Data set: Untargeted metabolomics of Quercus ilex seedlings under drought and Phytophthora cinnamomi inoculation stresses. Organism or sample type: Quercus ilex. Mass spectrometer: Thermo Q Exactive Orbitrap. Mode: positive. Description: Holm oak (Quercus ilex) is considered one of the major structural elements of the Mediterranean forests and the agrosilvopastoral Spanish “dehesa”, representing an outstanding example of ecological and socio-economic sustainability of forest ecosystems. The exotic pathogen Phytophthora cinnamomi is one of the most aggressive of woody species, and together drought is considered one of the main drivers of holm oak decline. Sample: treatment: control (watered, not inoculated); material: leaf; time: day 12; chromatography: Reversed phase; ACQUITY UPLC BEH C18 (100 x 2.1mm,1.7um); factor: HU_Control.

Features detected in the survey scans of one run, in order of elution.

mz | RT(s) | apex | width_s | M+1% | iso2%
431.1669 | 347 | 2.0e6 | 3 | 22 | -
378.2479 | 347 | 1.6e6 | 5 | 20 | -
193.1585 | 347 | 8.0e6 | 6 | 13 | -
297.1688 | 347 | 2.2e6 | 3 | 18 | -
621.2720 | 347 | 1.8e6 | 3 | 26 | -
207.1014 | 347 | 1.5e6 | 4 | - | -
561.1569 | 347 | 6.0e6 | 3 | 27 | 6
153.1271 | 347 | 5.8e6 | 6 | 11 | -
350.2169 | 347 | 5.8e6 | 4 | 17 | -
272.2216 | 347 | 3.0e6 | 3 | 20 | -
556.2017 | 347 | 2.3e6 | 3 | 24 | -
475.3022 | 347 | 2.1e6 | 2 | 29 | -
315.1797 | 347 | 1.8e6 | 4 | 18 | -
389.1591 | 347 | 1.5e6 | 9 | 22 | -
435.2222 | 347 | 1.4e6 | 3 | - | -
627.2401 | 348 | 9.6e6 | 4 | 36 | 9
429.1724 | 348 | 6.7e6 | 3 | 19 | -
503.2088 | 348 | 2.9e6 | 6 | 24 | -
389.1797 | 348 | 2.0e6 | 4 | 21 | -
424.2169 | 348 | 1.7e6 | 3 | - | -
492.2220 | 348 | 1.4e6 | 3 | 37 | -
109.0646 | 348 | 4.1e6 | 3 | 7 | -
191.1038 | 348 | 3.1e6 | 5 | - | -
489.2302 | 349 | 9.2e6 | 3 | 25 | 5
137.1323 | 349 | 8.4e6 | 3 | 10 | -
134.9962 | 349 | 5.6e6 | 30 | - | -
155.1427 | 349 | 1.7e6 | 3 | - | -
295.1019 | 349 | 1.6e6 | 3 | - | -
484.2745 | 349 | 2.7e6 | 3 | 24 | -
444.2220 | 350 | 4.3e6 | 3 | 22 | -
401.2866 | 350 | 4.0e6 | 3 | 21 | -
427.1568 | 350 | 3.7e6 | 3 | 20 | -
427.1953 | 350 | 3.6e6 | 3 | 24 | -
517.2247 | 350 | 1.6e6 | 4 | 25 | -
547.2351 | 350 | 3.0e6 | 4 | 28 | -
415.1954 | 350 | 6.2e6 | 4 | 22 | -
579.2193 | 350 | 4.4e6 | 2 | 34 | 8
437.1223 | 350 | 1.4e6 | 3 | - | -
468.2430 | 351 | 6.3e6 | 3 | 22 | -
593.1642 | 351 | 2.7e6 | 3 | 31 | -
